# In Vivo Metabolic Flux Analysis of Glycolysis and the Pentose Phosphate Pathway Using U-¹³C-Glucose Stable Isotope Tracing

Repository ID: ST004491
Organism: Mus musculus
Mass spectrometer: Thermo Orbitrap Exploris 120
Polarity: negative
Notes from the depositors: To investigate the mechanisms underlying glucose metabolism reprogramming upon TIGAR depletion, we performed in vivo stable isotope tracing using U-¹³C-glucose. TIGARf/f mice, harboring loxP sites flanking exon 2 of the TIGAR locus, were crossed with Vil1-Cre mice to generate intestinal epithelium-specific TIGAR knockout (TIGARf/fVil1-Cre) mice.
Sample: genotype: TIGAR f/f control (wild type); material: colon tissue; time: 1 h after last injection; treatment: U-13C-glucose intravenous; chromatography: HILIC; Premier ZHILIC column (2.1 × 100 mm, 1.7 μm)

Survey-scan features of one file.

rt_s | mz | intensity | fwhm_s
338 | 645.9215 | 3.2e5 | 4
338 | 743.8982 | 2.7e5 | 3
338 | 80.9633 | 2.5e5 | 3
338 | 719.9528 | 2.4e5 | 3
338 | 134.0176 | 8.2e5 | 1
338 | 393.0819 | 3.5e5 | 2
338 | 135.0205 | 3.1e5 | 1
338 | 547.9447 | 2.1e5 | 3
338 | 565.9553 | 2.0e5 | 3
338 | 561.1685 | 1.8e5 | 1
339 | 616.1500 | 1.0e6 | 2
339 | 391.0751 | 8.9e5 | 2
339 | 203.0866 | 8.8e5 | 4
339 | 290.0882 | 8.6e5 | 2
339 | 201.0710 | 5.6e5 | 4
339 | 618.1566 | 4.4e5 | 2
339 | 394.0853 | 4.3e5 | 2
339 | 291.0915 | 3.3e5 | 2
339 | 292.0949 | 2.6e5 | 3
339 | 615.1465 | 9.0e5 | 2
339 | 619.1600 | 6.9e5 | 2
339 | 621.9759 | 4.8e5 | 3
339 | 322.0444 | 4.3e5 | 2
339 | 430.0356 | 4.1e5 | 3
339 | 392.0786 | 4.0e5 | 2
339 | 374.0679 | 2.8e5 | 2
339 | 296.1083 | 2.1e5 | 2
339 | 891.0072 | 2.0e5 | 2
339 | 622.1699 | 1.8e5 | 2
339 | 973.0085 | 1.8e5 | 3
339 | 370.0545 | 1.1e6 | 2
339 | 71.0138 | 9.1e5 | 2
339 | 431.0388 | 5.4e5 | 3
339 | 373.0645 | 4.5e5 | 2
339 | 659.9325 | 4.1e5 | 2
339 | 448.0041 | 3.1e5 | 3
339 | 408.0117 | 3.1e5 | 4
339 | 293.0983 | 2.8e5 | 2
339 | 376.0747 | 2.2e5 | 2
339 | 106.5063 | 1.9e5 | 3
339 | 94.7842 | 1.8e5 | 2
339 | 375.0712 | 1.7e5 | 2
339 | 523.9991 | 1.5e6 | 3
339 | 643.9583 | 1.0e6 | 3
339 | 158.9159 | 6.1e5 | 5
339 | 741.9350 | 1.9e5 | 4
340 | 561.9553 | 5.8e5 | 3
340 | 875.0334 | 4.6e5 | 2
340 | 231.0275 | 3.5e5 | 2
340 | 117.0103 | 3.0e5 | 2
340 | 279.5665 | 2.2e5 | 2
340 | 525.9476 | 2.1e5 | 2
340 | 150.9707 | 1.8e5 | 2
340 | 505.9786 | 3.5e5 | 6
340 | 298.0239 | 2.2e5 | 8
340 | 71.0139 | 1.1e6 | 2
340 | 134.0472 | 6.6e5 | 6
340 | 120.0316 | 2.3e5 | 78
340 | 89.0244 | 1.1e6 | 1
340 | 117.0104 | 3.5e5 | 1
340 | 755.0747 | 2.0e5 | 2
341 | 296.8201 | 4.5e5 | 4
341 | 563.0321 | 3.6e5 | 2
341 | 685.0065 | 3.0e5 | 2
341 | 314.9931 | 1.9e5 | 4
341 | 527.9048 | 1.8e5 | 1
341 | 116.0070 | 1.0e6 | 1
341 | 637.0578 | 7.0e5 | 2
341 | 192.0179 | 3.7e5 | 1
341 | 659.0397 | 3.3e5 | 2
341 | 316.0344 | 1.9e5 | 2
341 | 443.9382 | 1.7e5 | 3
341 | 179.0561 | 5.0e5 | 12
341 | 323.0286 | 4.2e5 | 2
341 | 664.9729 | 2.4e5 | 2
341 | 828.0545 | 2.3e5 | 2
341 | 525.9412 | 1.7e5 | 2
342 | 71.0138 | 1.0e6 | 1
342 | 112.0517 | 7.1e5 | 9
342 | 452.0477 | 4.0e5 | 2
342 | 405.9823 | 3.8e5 | 3
342 | 848.0934 | 2.0e5 | 2
342 | 399.0462 | 1.9e5 | 2
342 | 387.9717 | 1.8e5 | 2
342 | 736.9770 | 1.7e5 | 2
342 | 550.0246 | 1.7e5 | 2
342 | 519.0412 | 1.1e6 | 2
342 | 308.0054 | 1.0e6 | 3
342 | 289.9949 | 6.9e5 | 2
342 | 730.0768 | 6.6e5 | 2
342 | 192.0181 | 5.5e5 | 1
342 | 340.9370 | 4.2e5 | 2
342 | 501.0309 | 3.7e5 | 2
342 | 617.0182 | 2.8e5 | 2
342 | 843.1356 | 2.8e5 | 1
342 | 120.9809 | 2.8e5 | 2
342 | 654.0818 | 1.8e5 | 2
342 | 89.0244 | 1.1e6 | 2
342 | 632.1001 | 7.6e5 | 2
342 | 409.0431 | 5.4e5 | 2
